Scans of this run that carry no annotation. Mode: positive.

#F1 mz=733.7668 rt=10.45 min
117.079, int 357
403.212, int 279
461.248, int 279
548.305, int 285
677.392, int 1000
677.727, int 823
678.060, int 477
692.067, int 305
711.414, int 329
711.748, int 479

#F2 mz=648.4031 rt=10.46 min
117.084, int 31
389.225, int 33
447.268, int 51
505.305, int 50
525.311, int 34
563.342, int 32
621.380, int 30
628.716, int 51
629.058, int 34
648.402, int 1000

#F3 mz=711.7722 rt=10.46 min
313.180, int 17
409.233, int 19
446.258, int 26
447.263, int 20
563.345, int 18
662.746, int 57
663.078, int 32
663.415, int 51
663.737, int 32
711.773, int 1000

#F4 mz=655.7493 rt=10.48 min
117.083, int 613
373.216, int 583
375.215, int 700
389.229, int 784
431.251, int 1000
433.253, int 665
447.266, int 597
467.284, int 763
489.796, int 605
653.137, int 586

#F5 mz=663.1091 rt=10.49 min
375.232, int 11
389.247, int 12
431.271, int 11
433.271, int 12
438.280, int 13
447.286, int 12
460.297, int 9
489.312, int 14
505.326, int 10
663.110, int 1000

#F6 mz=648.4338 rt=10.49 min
117.089, int 16
380.240, int 18
389.246, int 26
409.260, int 16
438.284, int 17
447.290, int 21
467.301, int 17
505.329, int 18
563.368, int 16
648.433, int 1000

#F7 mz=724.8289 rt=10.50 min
380.242, int 595
389.246, int 574
409.255, int 682
410.250, int 577
439.271, int 1000
447.286, int 610
468.291, int 567
505.326, int 561
679.452, int 598
721.134, int 912

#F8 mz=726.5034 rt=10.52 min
117.093, int 12
333.194, int 11
409.273, int 9
438.297, int 9
439.285, int 10
447.298, int 13
468.311, int 11
497.327, int 15
563.383, int 10
726.504, int 1000

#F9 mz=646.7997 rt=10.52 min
117.093, int 429
157.125, int 459
389.258, int 1000
438.296, int 446
447.302, int 916
467.317, int 847
505.346, int 789
506.345, int 482
563.389, int 644
621.427, int 791

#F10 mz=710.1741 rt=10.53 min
388.250, int 338
417.273, int 395
447.301, int 466
504.335, int 385
505.339, int 411
563.385, int 365
662.792, int 832
663.128, int 1000
663.460, int 719
663.795, int 473

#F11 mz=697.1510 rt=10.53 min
351.231, int 21
389.261, int 19
409.271, int 21
447.299, int 20
453.296, int 19
648.120, int 29
648.449, int 39
648.784, int 40
649.449, int 20
697.152, int 1000

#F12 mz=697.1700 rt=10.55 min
361.236, int 13
389.272, int 21
419.282, int 14
438.303, int 12
453.314, int 13
648.129, int 17
648.467, int 28
648.803, int 24
649.135, int 19
697.171, int 1000

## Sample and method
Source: Mus musculus
Instrument: maXis
Run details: material: feces; treatment stage: Post-treatment; method: C18 reverse phase, positive ESI LC-MS/MS; time: day after treatment: d13; treatment: pHMO in drinking water
MassIVE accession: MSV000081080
